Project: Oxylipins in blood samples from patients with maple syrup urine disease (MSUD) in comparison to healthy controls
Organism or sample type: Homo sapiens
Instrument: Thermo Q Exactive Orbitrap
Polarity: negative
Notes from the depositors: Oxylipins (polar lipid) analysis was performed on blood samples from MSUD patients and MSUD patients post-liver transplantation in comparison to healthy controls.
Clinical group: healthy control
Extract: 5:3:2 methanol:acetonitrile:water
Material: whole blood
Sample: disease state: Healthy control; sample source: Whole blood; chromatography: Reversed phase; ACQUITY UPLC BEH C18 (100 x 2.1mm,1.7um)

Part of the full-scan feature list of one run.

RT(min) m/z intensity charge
1.09 188.092 1.3e5 -
1.09 518.181 9.6e4 -
1.10 200.093 8.8e4 -
1.10 411.983 3.2e5 -
1.10 137.023 2.1e5 -
1.10 384.251 1.2e5 -
1.10 606.075 8.9e4 -
1.10 530.218 8.6e4 -
1.10 180.921 6.5e4 -
1.11 460.176 4.7e5 -
1.11 474.192 4.4e5 1
1.11 122.032 9.1e4 -
1.11 374.222 9.1e4 -
1.11 122.071 8.7e4 -
1.11 241.109 8.6e4 -
1.11 257.103 6.6e4 -
1.11 344.183 1.7e5 -
1.11 203.001 1.7e5 -
1.12 185.081 1.8e5 -
1.12 156.998 1.1e5 -
1.12 199.097 1.9e5 -
1.12 213.998 9.7e4 -
1.12 208.072 7.3e4 -
1.12 165.040 6.6e4 -
1.13 319.994 1.2e5 -
1.13 461.180 1.1e5 -
1.13 167.056 7.7e4 -
1.14 532.234 1.7e5 -
1.14 407.896 9.1e4 -
1.14 213.077 8.4e4 -
1.14 532.198 8.2e4 -
1.14 260.115 7.9e4 -
1.14 150.055 7.9e4 -
1.14 232.109 7.6e4 -
1.14 411.926 2.1e5 -
1.14 547.958 1.8e5 -
1.14 380.148 1.5e5 -
1.14 128.016 1.1e5 -
1.14 208.973 8.7e4 -
1.14 144.922 8.4e4 -
